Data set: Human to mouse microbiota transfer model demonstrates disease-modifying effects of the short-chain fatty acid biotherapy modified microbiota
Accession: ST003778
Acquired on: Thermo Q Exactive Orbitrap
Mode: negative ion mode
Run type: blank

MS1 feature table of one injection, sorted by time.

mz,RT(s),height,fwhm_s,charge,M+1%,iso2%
811.758,745,5.0e4,6,-,-,-
940.693,745,4.7e4,8,-,-,-
306.897,746,1.3e5,192,-,-,-
686.277,746,9.0e4,14,-,-,-
758.773,746,8.1e4,16,-,-,-
951.686,746,8.0e4,6,-,-,-
139.975,746,6.5e4,15,-,-,-
961.682,746,5.9e4,9,-,-,-
265.147,746,3.9e4,12,-,-,-
966.007,747,7.9e4,11,-,-,-
724.769,747,7.8e4,62,-,-,-
91.638,747,6.5e4,10,-,-,-
157.051,747,6.2e4,35,-,-,-
651.778,747,4.8e4,8,-,-,-
348.888,748,1.4e5,9,-,-,-
841.715,748,1.2e5,19,-,-,-
188.925,748,9.3e4,21,-,-,-
142.982,748,8.4e4,37,-,-,-
524.868,748,5.9e4,9,-,-,-
181.959,748,4.8e4,7,-,-,-
164.964,749,1.3e5,74,-,-,-
931.690,749,1.1e5,38,-,-,-
184.937,749,9.2e4,7,-,-,-
122.982,749,8.7e4,39,-,-,-
184.995,749,6.8e4,15,-,-,-
145.051,749,5.3e4,27,-,-,-
540.812,749,5.2e4,7,-,-,-
1071.968,749,4.7e4,7,-,-,-
714.478,749,4.7e4,7,-,-,-
122.976,750,1.2e5,7,-,-,-
352.894,750,1.2e5,38,-,-,-
560.315,750,9.6e4,15,-,-,-
122.025,750,6.5e4,14,-,-,-
269.928,750,5.3e4,32,-,-,-
557.841,751,1.4e5,34,-,-,-
739.259,751,9.2e4,28,-,-,-
772.242,751,8.2e4,18,-,-,-
88.040,751,5.5e4,12,-,-,-
154.051,751,5.4e4,33,-,-,-
119.050,751,4.0e4,6,-,-,-
